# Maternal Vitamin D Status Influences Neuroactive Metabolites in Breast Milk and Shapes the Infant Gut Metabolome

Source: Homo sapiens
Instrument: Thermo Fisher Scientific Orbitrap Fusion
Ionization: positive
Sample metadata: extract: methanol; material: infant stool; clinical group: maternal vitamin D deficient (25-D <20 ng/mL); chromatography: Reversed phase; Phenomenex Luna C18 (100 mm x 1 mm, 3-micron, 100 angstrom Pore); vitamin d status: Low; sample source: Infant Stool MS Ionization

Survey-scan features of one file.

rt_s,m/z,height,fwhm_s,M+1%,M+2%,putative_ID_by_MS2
348,129.055,1.4e5,3,-,-,
354,129.055,1.4e5,6,-,-,
360,129.055,1.4e5,2,-,-,
362,129.055,1.5e5,3,-,-,
370,129.055,1.4e5,8,-,-,
373,129.055,1.4e5,2,-,-,
384,129.055,1.4e5,12,-,-,
389,129.055,1.4e5,4,-,-,
398,129.055,1.4e5,9,-,-,
410,141.959,2.6e5,383,-,-,
412,129.055,1.4e5,28,-,-,
418,120.081,9.7e5,5,-,-,
425,120.081,1.6e6,15,7,-,C8H10N+
427,167.090,3.3e5,23,-,-,
429,166.086,3.5e6,24,-,-,C9H12NO2+
434,120.081,1.2e6,6,-,-,
442,129.055,1.4e5,19,-,-,
447,129.055,1.3e5,12,-,-,
461,183.051,1.7e5,19,-,-,
462,129.055,1.3e5,6,-,-,
465,129.055,1.3e5,8,-,-,
475,113.964,2.7e5,225,-,-,
475,129.055,1.3e5,8,-,-,
480,129.055,1.4e5,2,-,-,
485,129.055,1.3e5,4,-,-,
517,113.964,3.1e5,43,-,-,
526,129.055,1.3e5,10,-,-,
531,167.056,2.5e5,11,7,3,
546,113.964,3.3e5,28,-,-,
559,179.093,1.7e5,157,-,-,C8H11N4O+
568,113.964,3.6e5,27,-,-,
570,285.090,2.1e5,9,13,5,C12H17N2O4S+
591,220.118,6.5e5,8,9,-,pantothenic acid; C9H17NO5 [M+H]+
591,195.123,2.3e5,60,-,-,
594,189.074,4.5e5,3,-,-,
596,146.060,1.8e5,9,-,-,
596,205.097,5.3e6,9,12,1,
596,188.070,4.8e6,9,12,1,
604,113.964,3.6e5,29,-,-,
607,152.071,3.7e5,8,9,-,C8H10NO2+
610,298.097,1.8e5,8,13,6,C11H15N5O3S [M+H]+
616,113.964,3.8e5,26,-,-,
618,187.144,1.7e5,8,12,-,C9H18N2O2 [M+H]+
624,197.067,3.2e5,7,8,-,
627,281.099,3.9e5,8,11,-,
629,261.144,6.9e5,8,13,1,gamma-Glutamylleucine; C11H20N2O5 [M+H]+
631,186.956,3.2e5,129,-,-,
634,113.964,3.6e5,13,-,-,
638,239.149,5.8e5,11,13,1,C10H23O6+
638,284.207,5.6e5,12,14,-,
639,318.191,1.5e5,8,19,-,
643,326.037,3.2e5,8,12,9,
646,261.144,7.8e5,8,12,1,gamma-Glutamylleucine; C11H20N2O5 [M+H]+
647,113.964,3.6e5,10,-,-,
651,229.118,1.9e5,8,11,4,C10H17N2O4+
660,158.961,3.8e5,112,-,-,
662,113.964,3.6e5,24,3,-,
665,182.081,4.9e5,8,10,-,
665,328.233,9.0e5,8,14,1,
666,283.175,7.6e5,9,-,-,
667,300.202,2.7e5,8,14,-,C12H26O7 [M+NH4]+
669,295.129,1.9e5,8,-,-,
676,186.956,3.9e5,47,-,-,
679,113.964,3.4e5,3,-,-,
683,128.951,1.4e5,106,-,-,
683,113.964,3.7e5,3,3,-,
684,186.956,4.7e5,15,-,-,
685,113.964,3.5e5,3,-,-,
686,327.201,8.6e5,9,17,2,C14H31O8+
687,154.990,2.1e5,86,-,-,
687,344.228,6.4e5,9,-,-,C14H30O8 [M+NH4]+
688,372.259,1.2e6,9,19,2,
688,416.373,3.4e5,264,27,-,
691,158.961,4.9e5,297,-,-,
694,182.190,2.8e5,8,13,-,
695,195.088,3.2e5,10,8,-,
696,113.964,3.3e5,8,-,-,
701,217.122,2.1e5,8,21,-,
701,113.964,3.3e5,2,-,-,
701,312.217,1.9e5,8,21,14,CAR 10:2; C17H29NO4 [M+H]+
702,388.254,6.2e5,8,17,-,
702,371.227,7.1e5,8,20,2,
703,416.285,7.1e5,8,20,3,
708,113.964,3.5e5,21,-,-,
716,460.311,5.8e5,9,24,4,
716,432.280,5.6e5,9,21,3,
716,415.253,6.2e5,9,20,-,
726,186.956,4.4e5,37,-,-,
728,459.279,4.8e5,8,23,4,
728,476.306,4.5e5,8,23,4,
728,504.337,3.6e5,9,27,4,
728,113.964,3.4e5,8,-,-,
733,186.956,4.6e5,11,-,-,
733,113.964,3.2e5,3,-,-,
733,128.951,1.5e5,365,-,-,
735,113.964,3.1e5,3,-,-,
739,520.332,3.5e5,9,26,5,C22H50NO12+
740,503.306,3.3e5,9,30,6,
741,548.363,2.6e5,9,30,-,
743,190.050,3.0e5,10,-,-,
